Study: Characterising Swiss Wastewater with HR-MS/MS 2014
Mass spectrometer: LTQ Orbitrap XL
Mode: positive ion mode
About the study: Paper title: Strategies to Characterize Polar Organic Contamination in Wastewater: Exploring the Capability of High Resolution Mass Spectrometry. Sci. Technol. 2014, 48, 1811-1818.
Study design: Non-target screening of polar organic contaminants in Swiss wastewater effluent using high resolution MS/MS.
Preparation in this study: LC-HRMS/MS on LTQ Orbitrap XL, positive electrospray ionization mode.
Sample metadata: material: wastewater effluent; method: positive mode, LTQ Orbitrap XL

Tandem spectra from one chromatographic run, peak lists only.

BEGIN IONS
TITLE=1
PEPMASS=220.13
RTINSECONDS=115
201.9855 999
147.9582 219
175.9711 212
202.8893 190
173.9775 156
162.0024 139
132.9282 129
192.0324 118
160.0278 117
72.0536 114
END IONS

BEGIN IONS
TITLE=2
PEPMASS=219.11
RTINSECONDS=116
200.9689 999
201.9606 605
132.9443 494
176.0367 438
172.9229 431
174.8773 258
202.9129 208
159.8088 181
174.0344 105
187.0401 103
END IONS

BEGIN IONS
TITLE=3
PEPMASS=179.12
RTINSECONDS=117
160.9182 999
161.8967 463
147.0815 321
136.9743 273
122.9936 228
134.0277 190
114.8764 147
148.0598 136
134.9175 134
163.9589 132
END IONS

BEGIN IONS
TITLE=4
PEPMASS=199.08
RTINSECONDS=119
170.9424 999
180.9724 337
140.0005 139
140.9518 79
162.8990 76
166.9235 45
181.8916 42
END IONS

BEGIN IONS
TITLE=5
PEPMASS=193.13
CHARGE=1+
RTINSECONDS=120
174.9134 999
175.9574 148
164.9705 140
107.9605 126
161.9128 95
147.0341 84
156.9828 82
135.1361 78
133.8383 70
151.0165 64
END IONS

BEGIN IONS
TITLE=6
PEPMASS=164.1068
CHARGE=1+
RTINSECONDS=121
146.8614 999
136.9199 501
119.8942 445
147.8320 291
149.8918 287
122.9090 224
132.8234 146
123.9217 144
137.9838 89
105.9783 71
END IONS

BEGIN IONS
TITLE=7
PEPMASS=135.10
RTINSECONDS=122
116.8557 999
58.9099 210
77.0017 187
117.9758 172
88.9610 104
81.0833 42
END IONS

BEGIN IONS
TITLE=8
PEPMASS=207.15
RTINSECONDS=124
188.9824 999
135.9289 925
142.8549 454
189.9047 269
177.9664 238
165.0049 221
80.9662 198
161.9772 181
179.0578 149
151.0184 144
END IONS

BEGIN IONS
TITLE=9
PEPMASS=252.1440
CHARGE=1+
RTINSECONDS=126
233.9651 999
234.9876 340
219.9986 241
90.8806 217
208.0397 190
191.9598 154
135.9025 146
205.9825 121
165.9802 100
142.0330 93
END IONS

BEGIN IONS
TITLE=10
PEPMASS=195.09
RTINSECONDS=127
176.9857 999
137.9351 774
177.8698 441
130.8759 139
152.9896 132
124.9036 124
111.0282 108
135.0532 104
166.9707 96
149.0692 88
END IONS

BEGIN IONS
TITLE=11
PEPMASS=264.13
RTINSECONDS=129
246.0262 999
168.9047 715
158.0970 235
218.0037 215
114.9250 162
246.9206 128
218.9641 89
126.9518 73
219.9555 69
222.0791 65
END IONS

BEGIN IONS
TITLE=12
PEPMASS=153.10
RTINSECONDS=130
136.0014 999
134.9652 497
125.0458 140
83.8868 96
94.8766 72
110.8444 69
108.9667 56
95.8874 41
120.9586 36
END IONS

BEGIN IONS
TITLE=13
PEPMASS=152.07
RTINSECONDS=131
134.9106 999
95.8932 542
133.9216 240
123.9725 39
57.0535 34
END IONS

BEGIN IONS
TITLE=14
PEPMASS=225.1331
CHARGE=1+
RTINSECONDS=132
208.0014 999
169.9253 370
183.9842 345
166.8984 313
208.9953 293
179.9317 229
164.8856 133
189.9902 98
139.9412 98
141.9713 93
END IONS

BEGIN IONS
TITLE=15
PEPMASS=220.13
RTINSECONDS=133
201.9899 999
90.9208 323
173.9689 193
176.0248 176
147.9126 141
127.9218 132
202.9251 117
191.9633 100
123.8620 98
187.7933 96
END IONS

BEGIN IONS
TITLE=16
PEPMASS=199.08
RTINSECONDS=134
141.8724 999
181.0012 726
163.0030 289
170.9410 214
120.9109 63
140.0329 57
141.0286 32
70.9251 32
END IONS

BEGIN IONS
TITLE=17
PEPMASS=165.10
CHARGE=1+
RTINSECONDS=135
147.8977 999
146.9447 154
132.8438 106
136.9492 84
122.9440 44
END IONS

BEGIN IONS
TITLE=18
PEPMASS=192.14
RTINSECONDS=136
174.0103 999
174.8933 138
155.9436 134
115.8883 34
159.8527 33
END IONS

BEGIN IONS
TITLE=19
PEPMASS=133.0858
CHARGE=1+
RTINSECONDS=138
58.9808 999
116.9646 821
106.9997 338
102.9513 229
90.0036 209
76.9069 135
91.0000 55
108.0000 36
END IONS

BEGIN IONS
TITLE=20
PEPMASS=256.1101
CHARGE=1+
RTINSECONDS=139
238.0006 999
166.9310 856
87.8931 317
238.9828 177
138.9108 167
223.9292 106
220.0013 94
209.9927 83
155.9688 55
196.0889 47
END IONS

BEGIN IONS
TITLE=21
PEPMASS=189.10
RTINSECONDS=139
170.9689 999
171.9490 378
160.9888 343
156.8884 222
145.0303 203
145.9379 168
143.9203 152
158.1024 111
124.9350 85
146.9384 68
END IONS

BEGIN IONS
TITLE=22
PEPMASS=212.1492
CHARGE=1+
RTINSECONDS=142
194.0104 999
194.9184 611
169.9877 149
135.9170 91
165.9940 79
125.9597 56
121.9851 48
152.0234 40
184.0503 39
153.9362 38
END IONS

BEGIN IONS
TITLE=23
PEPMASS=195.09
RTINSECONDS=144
88.8967 999
132.9046 993
176.8923 460
150.9299 194
137.8930 116
106.8869 96
177.9497 32
END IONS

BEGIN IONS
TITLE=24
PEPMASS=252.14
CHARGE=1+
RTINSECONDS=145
234.0200 999
234.9758 203
145.9818 125
207.9528 113
162.9550 101
216.0775 94
206.0586 87
219.9875 65
191.8970 62
189.9267 57
END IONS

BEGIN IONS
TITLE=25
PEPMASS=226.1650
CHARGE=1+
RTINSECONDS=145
207.9894 999
194.9968 808
170.0231 274
208.8854 219
183.9303 211
179.9511 113
198.1444 69
193.8474 62
189.9584 62
168.0192 61
END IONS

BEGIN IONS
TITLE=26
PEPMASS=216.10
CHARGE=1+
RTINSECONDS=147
120.9051 999
95.8848 419
197.9147 154
198.8722 85
173.9337 46
169.9270 35
END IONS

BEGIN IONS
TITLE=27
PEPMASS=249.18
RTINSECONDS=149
231.1125 999
203.1182 289
130.0407 173
231.0751 129
131.0442 111
161.0963 109
109.0398 54
80.0394 54
179.1853 54
189.1672 53
END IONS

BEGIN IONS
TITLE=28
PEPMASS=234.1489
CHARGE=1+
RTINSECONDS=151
146.9392 999
215.9806 747
71.9527 350
216.9480 245
99.9663 184
85.9056 112
188.0103 100
118.9845 94
132.9324 89
189.9419 68
END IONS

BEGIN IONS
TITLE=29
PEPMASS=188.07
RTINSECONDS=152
145.9685 999
169.9235 641
170.8944 272
144.8857 268
161.0360 163
128.0197 91
123.0387 91
159.8999 90
142.0005 72
156.0373 61
END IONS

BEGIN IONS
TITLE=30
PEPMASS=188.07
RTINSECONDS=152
188.0705 999
160.0758 436
115.0537 301
142.0644 173
170.0594 161
96.0440 118
146.0237 74
144.0813 70
169.8080 59
110.0900 56
END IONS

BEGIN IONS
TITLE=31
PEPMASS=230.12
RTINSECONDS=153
212.1391 999
215.0937 800
230.1174 722
144.1016 430
92.1306 423
126.0909 188
184.1903 172
139.1101 103
98.0964 102
200.0712 56
END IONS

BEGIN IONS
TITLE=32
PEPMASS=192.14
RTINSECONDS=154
174.0383 999
174.8676 156
155.9846 137
176.9564 72
148.0423 62
159.8904 56
116.0061 45
132.9853 33
END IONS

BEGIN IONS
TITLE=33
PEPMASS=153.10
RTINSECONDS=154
135.9470 999
135.0493 472
83.9836 208
124.9594 203
107.0464 98
117.9997 49
120.8572 47
END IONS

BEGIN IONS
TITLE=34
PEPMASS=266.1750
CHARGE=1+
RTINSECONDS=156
189.9784 999
224.9930 889
248.9938 462
207.9603 389
250.0600 224
136.9260 196
115.9637 187
144.9442 178
181.0213 118
135.9494 110
END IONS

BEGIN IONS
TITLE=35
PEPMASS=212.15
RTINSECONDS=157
193.9645 999
140.9955 448
183.9956 402
194.9728 305
169.9434 278
165.9191 121
179.8940 77
153.9648 71
152.8779 53
126.0165 47
END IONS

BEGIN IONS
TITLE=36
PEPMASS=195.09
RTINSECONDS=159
176.8633 999
137.9555 664
132.9285 352
177.9368 294
111.9399 274
148.9500 129
166.9429 123
152.9785 107
135.0584 105
151.0644 92
END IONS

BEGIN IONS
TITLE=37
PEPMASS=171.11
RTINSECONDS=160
88.8974 999
128.9522 527
152.9035 475
71.9103 238
154.0592 196
140.0367 142
142.9471 133
124.8670 101
110.9658 82
126.9687 73
END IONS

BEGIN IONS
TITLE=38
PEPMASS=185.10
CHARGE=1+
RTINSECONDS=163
169.9798 999
124.9376 539
125.9683 437
166.9585 156
168.9390 93
167.9505 60
142.9405 47
120.9065 39
110.9301 32
END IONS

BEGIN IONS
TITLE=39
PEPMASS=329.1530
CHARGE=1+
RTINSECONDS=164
257.9229 999
269.9591 814
312.9716 538
285.0476 288
123.9096 161
314.0361 151
256.9496 145
175.8767 102
287.0463 88
294.9917 84
END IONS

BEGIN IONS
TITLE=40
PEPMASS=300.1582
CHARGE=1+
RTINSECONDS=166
214.9727 999
282.0401 483
243.0085 401
224.9456 372
182.9660 251
198.9582 143
186.9495 120
192.9450 111
160.9370 89
252.9640 85
END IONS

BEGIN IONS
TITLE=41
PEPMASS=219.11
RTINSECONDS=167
200.9774 999
172.9130 465
201.9552 400
187.9724 370
190.9115 235
203.0811 199
174.9163 173
133.0038 162
118.9147 133
136.9329 95
END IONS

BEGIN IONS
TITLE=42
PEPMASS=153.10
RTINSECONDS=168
135.8833 999
134.9459 297
111.0097 154
125.0373 70
91.8671 67
108.8671 56
90.8898 31
END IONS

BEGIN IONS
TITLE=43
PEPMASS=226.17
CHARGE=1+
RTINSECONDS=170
208.0240 999
182.9058 273
208.9302 170
169.9850 142
183.9626 125
196.9150 110
125.9477 95
179.9491 78
141.9950 55
198.0010 51
END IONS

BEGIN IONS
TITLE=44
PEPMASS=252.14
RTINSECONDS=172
234.0179 999
117.9711 684
134.9119 478
162.9649 216
106.9346 158
224.0249 139
234.8537 132
206.0544 117
215.9908 82
192.0515 79
END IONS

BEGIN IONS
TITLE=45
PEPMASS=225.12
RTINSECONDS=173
206.9737 999
208.0609 226
182.7850 202
179.0987 176
196.9404 125
189.0100 119
164.9102 74
140.0161 69
181.0103 60
152.9144 55
END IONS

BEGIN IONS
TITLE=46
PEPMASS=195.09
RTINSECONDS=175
176.9344 999
137.8478 620
149.0877 327
178.0650 192
152.9877 183
134.9672 167
132.9280 124
166.9160 114
88.9711 96
124.0953 51
END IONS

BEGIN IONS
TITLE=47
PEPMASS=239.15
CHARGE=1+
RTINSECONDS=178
220.9847 999
181.9459 442
132.9028 319
195.0370 307
222.0310 295
88.8864 130
165.9598 127
192.9729 124
179.0114 106
177.0957 96
END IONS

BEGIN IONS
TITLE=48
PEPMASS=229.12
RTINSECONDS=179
210.9747 999
211.9447 299
115.9141 212
164.9439 173
183.0109 148
95.0188 105
186.9411 101
192.9916 97
168.9643 94
196.9460 90
END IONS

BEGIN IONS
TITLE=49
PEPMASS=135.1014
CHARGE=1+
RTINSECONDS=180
88.8860 999
116.8657 850
59.0121 206
END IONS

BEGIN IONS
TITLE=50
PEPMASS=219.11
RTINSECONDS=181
200.9259 999
201.9449 322
174.8939 179
172.9301 164
190.9211 103
132.9781 89
173.9853 83
159.0755 81
175.9579 75
146.9554 70
END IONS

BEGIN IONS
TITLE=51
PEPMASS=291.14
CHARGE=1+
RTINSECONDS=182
273.0527 999
247.0444 288
258.9773 161
273.9791 130
245.0661 92
231.0464 71
191.0097 71
262.9822 62
248.0678 56
204.9508 51
END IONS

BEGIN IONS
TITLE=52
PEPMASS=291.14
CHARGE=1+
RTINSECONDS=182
291.1414 999
273.1253 101
80.0682 66
70.9250 63
98.9661 59
250.8404 59
167.9973 57
126.8587 53
END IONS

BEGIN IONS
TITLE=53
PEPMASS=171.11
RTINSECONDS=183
153.8933 999
88.9235 325
152.9450 246
110.9128 49
106.9514 36
126.0115 34
108.8925 33
143.0272 31
END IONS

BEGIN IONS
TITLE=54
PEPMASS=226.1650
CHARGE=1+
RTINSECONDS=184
208.0252 999
208.9705 633
140.9867 336
170.0015 226
183.9624 179
179.9219 125
125.9378 92
194.0604 76
198.0475 63
189.8680 56
END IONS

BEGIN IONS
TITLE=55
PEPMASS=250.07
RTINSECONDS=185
155.8720 999
183.9694 629
231.9347 493
107.9079 103
156.9025 82
204.0297 63
206.1315 48
91.9862 41
222.0316 37
94.8900 35
END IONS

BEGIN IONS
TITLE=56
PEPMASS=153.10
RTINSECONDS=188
135.9061 999
134.8729 565
124.9572 273
83.8831 190
109.9661 130
110.9588 49
92.9590 48
95.0726 47
111.9446 46
85.0403 44
END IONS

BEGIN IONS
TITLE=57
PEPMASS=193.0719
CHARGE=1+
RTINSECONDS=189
176.9662 999
137.8620 751
148.9464 741
167.0426 155
132.9538 149
152.9243 148
178.0793 137
125.0013 128
162.8518 107
88.9082 94
END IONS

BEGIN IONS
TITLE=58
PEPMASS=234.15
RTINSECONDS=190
215.9447 999
216.9693 322
205.9978 164
187.9247 129
189.9803 117
176.0143 91
163.9814 82
147.9895 79
198.9642 66
202.1177 58
END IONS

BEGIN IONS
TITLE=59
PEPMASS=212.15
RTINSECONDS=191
133.9451 999
193.9932 865
169.9700 280
180.9100 226
183.9573 192
182.9449 178
179.9149 160
194.9803 109
167.0374 84
166.0636 83
END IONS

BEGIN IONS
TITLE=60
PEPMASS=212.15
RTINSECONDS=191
134.0710 999
183.0791 198
184.0869 100
169.0758 75
93.0443 44
107.0598 41
121.0630 35
END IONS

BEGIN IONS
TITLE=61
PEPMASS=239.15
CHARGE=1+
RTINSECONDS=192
220.9603 999
181.9720 276
206.9567 181
194.9868 170
192.9637 158
202.9624 111
132.8776 106
221.9332 104
194.0209 68
179.0590 68
END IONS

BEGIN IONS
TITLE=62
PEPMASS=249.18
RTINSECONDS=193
231.0001 999
234.0474 431
202.9099 103
221.0270 90
232.0390 79
203.9084 54
205.0482 53
145.9932 51
174.8331 48
232.9494 46
END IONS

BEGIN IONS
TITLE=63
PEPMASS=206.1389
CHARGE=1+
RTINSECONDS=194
189.0122 999
144.9483 996
151.0322 625
161.0126 479
179.0176 470
173.9646 449
96.9865 355
148.0093 334
88.9797 250
149.8593 241
END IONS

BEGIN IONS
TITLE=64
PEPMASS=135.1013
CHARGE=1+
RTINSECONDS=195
116.9461 999
88.9361 949
73.0268 583
59.0204 92
102.9243 65
76.9923 42
END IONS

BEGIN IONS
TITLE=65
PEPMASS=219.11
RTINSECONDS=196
200.9442 999
201.8897 338
172.8992 247
163.0119 152
191.0562 130
203.1567 123
136.9217 114
174.9884 111
160.0050 93
158.9306 84
END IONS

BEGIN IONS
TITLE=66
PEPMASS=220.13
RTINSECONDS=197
202.0096 999
202.9234 847
173.9716 277
94.9061 247
192.0001 206
151.8635 145
125.9726 138
184.8786 109
176.0453 91
175.0251 76
END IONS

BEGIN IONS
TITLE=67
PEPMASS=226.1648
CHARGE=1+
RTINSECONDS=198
207.9026 999
183.9933 355
169.9627 257
179.9425 129
197.9513 74
182.9952 73
209.1615 72
189.9278 65
182.1501 63
194.0709 57
END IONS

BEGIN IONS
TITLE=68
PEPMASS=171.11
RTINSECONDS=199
88.8953 999
153.9140 758
152.9205 725
125.9682 233
138.9672 162
124.9676 67
73.0608 63
106.8576 55
143.1094 55
86.9684 55
END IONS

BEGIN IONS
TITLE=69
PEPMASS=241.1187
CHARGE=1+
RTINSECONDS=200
199.9138 999
224.0838 542
185.9628 433
182.8970 331
155.9342 204
196.1052 107
157.9590 96
198.0722 73
225.0352 69
184.1156 67
END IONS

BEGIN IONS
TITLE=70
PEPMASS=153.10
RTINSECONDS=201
134.9279 999
135.9122 663
110.9141 251
125.0321 194
110.0029 152
107.0572 91
97.0275 74
92.9644 66
120.9388 58
108.8844 55
END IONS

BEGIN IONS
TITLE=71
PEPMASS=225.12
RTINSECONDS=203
206.9676 999
164.8976 257
208.0177 178
188.9517 145
196.9211 140
178.9386 135
182.9904 83
181.0200 69
146.9661 65
162.9956 52
END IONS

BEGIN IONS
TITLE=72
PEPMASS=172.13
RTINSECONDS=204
153.9520 999
139.9320 170
154.9200 112
127.9616 34
113.9446 31
112.8736 31
END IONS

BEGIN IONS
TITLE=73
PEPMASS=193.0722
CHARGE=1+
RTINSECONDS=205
176.9048 999
137.9309 765
152.9050 327
163.0252 297
167.0160 278
148.9853 211
177.9724 193
150.9711 149
134.9838 120
133.0052 96
END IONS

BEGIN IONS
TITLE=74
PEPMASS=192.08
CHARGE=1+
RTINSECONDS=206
173.9911 999
127.9324 561
159.9011 367
156.0029 111
174.9760 97
163.9336 64
115.9070 36
89.9412 36
END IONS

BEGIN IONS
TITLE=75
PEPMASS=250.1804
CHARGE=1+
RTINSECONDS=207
157.9827 999
90.8869 374
231.9794 137
160.9453 118
END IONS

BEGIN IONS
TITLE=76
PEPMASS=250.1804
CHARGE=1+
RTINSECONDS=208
158.1173 999
91.0539 882
250.1800 439
161.0957 92
119.0852 39
END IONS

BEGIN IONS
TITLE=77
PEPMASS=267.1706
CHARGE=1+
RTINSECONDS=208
182.0020 999
208.9777 285
248.9380 232
123.9358 129
85.8845 76
221.0027 42
95.8764 38
END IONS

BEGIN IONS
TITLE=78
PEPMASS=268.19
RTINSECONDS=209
250.0467 999
182.9200 459
106.8847 284
139.9957 278
251.0268 174
116.9416 170
181.9800 152
209.9829 145
204.9685 127
222.0948 112
END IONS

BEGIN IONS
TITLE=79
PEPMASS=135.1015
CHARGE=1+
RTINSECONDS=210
117.0710 999
88.9953 842
73.0264 622
59.0243 231
68.9006 45
103.0354 34
END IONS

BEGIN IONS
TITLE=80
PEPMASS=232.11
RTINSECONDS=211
213.9576 999
203.9867 725
214.9055 106
186.9613 93
173.9535 73
158.9471 57
187.9937 48
185.8727 39
172.9206 38
189.0061 36
END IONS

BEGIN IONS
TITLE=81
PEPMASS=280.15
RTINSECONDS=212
262.0215 999
262.9531 280
234.0180 166
179.9152 156
247.9572 142
244.0981 99
220.0163 82
216.0469 69
251.9483 65
220.9450 63
END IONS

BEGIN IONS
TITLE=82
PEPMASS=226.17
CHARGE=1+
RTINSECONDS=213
207.9454 999
163.9404 342
197.0140 327
189.9707 206
208.9902 150
169.9523 121
181.0069 107
183.9790 97
113.9591 83
179.9360 81
END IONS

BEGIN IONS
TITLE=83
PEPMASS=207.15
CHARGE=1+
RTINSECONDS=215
188.9745 999
160.9453 255
178.9586 190
189.9249 174
165.0245 152
163.0072 138
150.9559 127
149.0010 105
174.8677 87
174.0008 80
END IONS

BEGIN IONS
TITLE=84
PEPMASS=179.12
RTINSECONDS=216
160.9620 999
102.9019 330
136.9448 316
161.9644 105
151.0248 66
71.9068 51
116.9342 39
146.8547 39
120.9891 37
58.9467 32
END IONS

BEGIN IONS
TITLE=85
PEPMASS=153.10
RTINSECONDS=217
134.9761 999
135.8420 316
111.0187 261
93.0079 235
124.9413 169
106.9242 121
108.9671 94
96.9167 42
123.0132 39
94.9632 33
END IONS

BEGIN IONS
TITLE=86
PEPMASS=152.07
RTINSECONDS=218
134.9559 999
133.9758 449
121.9030 386
79.9027 73
110.0339 57
END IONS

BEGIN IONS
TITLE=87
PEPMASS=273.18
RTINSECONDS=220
195.9624 999
230.9990 401
255.0129 168
120.9815 138
149.9913 108
148.9372 75
166.8805 47
212.9844 40
238.1203 39
101.9740 34
END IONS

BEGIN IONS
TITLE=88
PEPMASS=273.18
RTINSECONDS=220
196.1015 999
150.0960 351
231.1384 271
167.0670 255
121.1380 211
149.0894 178
102.1212 78
139.0715 47
255.1739 41
79.0909 32
END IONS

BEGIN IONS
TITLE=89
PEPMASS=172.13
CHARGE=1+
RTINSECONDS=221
153.9185 999
154.9116 142
139.8618 126
136.9214 60
127.8465 56
125.9987 34
END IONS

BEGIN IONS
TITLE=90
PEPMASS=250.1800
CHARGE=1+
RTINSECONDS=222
232.0098 999
157.9342 604
90.9133 233
204.0708 114
162.9661 103
232.9277 97
206.0010 78
204.9937 77
190.0142 65
100.0691 64
END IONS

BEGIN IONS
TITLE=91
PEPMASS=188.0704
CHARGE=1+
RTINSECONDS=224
169.9105 999
170.8959 230
155.9689 208
145.8872 196
159.9046 85
141.8865 42
128.0632 40
END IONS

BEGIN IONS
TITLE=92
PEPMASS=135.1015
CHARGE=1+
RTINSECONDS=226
116.8854 999
88.9871 277
72.8777 172
92.9999 126
68.9598 81
107.0514 65
71.0000 37
END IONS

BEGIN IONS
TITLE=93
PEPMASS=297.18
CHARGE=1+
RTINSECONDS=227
234.0311 999
278.9645 834
261.9830 742
122.9491 638
260.9706 419
279.9713 230
282.0261 221
251.0757 105
269.1132 102
187.1178 99
END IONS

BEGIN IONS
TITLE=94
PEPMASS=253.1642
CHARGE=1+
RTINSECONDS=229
234.9813 999
206.9479 688
235.9620 169
197.0413 97
171.0344 81
177.0802 66
225.1036 59
188.9496 59
220.9654 57
138.9387 54
END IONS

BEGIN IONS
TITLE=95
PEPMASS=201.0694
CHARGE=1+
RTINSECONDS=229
182.9440 999
184.0033 820
156.0611 314
105.0366 295
105.8867 247
172.9345 195
165.0022 156
155.0490 152
185.8822 119
126.9520 96
END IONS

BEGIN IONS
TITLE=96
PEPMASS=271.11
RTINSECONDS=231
252.9904 999
254.0086 660
166.8859 370
85.9162 331
224.9732 172
242.9255 145
236.0656 141
227.0093 140
255.9745 139
234.9070 129
END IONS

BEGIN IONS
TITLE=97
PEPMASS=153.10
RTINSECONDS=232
134.9507 999
135.8939 395
82.9579 295
83.9377 186
124.9739 139
110.9038 131
109.9755 98
106.9665 81
108.8634 80
94.9338 67
END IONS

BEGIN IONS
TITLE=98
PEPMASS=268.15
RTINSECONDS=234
190.9417 999
249.9724 739
226.0213 508
164.8979 277
144.9785 259
223.9886 186
116.0101 151
250.9720 120
222.0301 106
120.8937 92
END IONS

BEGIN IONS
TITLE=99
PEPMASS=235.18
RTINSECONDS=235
85.9183 999
216.9191 976
163.9882 386
178.9668 342
188.9079 245
217.9505 218
207.0421 163
190.9116 124
134.9116 121
138.0283 118
END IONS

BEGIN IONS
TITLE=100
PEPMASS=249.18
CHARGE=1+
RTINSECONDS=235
230.9666 999
189.0222 117
179.0250 110
202.9710 103
231.9075 89
220.9786 88
203.9646 87
164.0351 76
190.9910 75
205.0177 72
END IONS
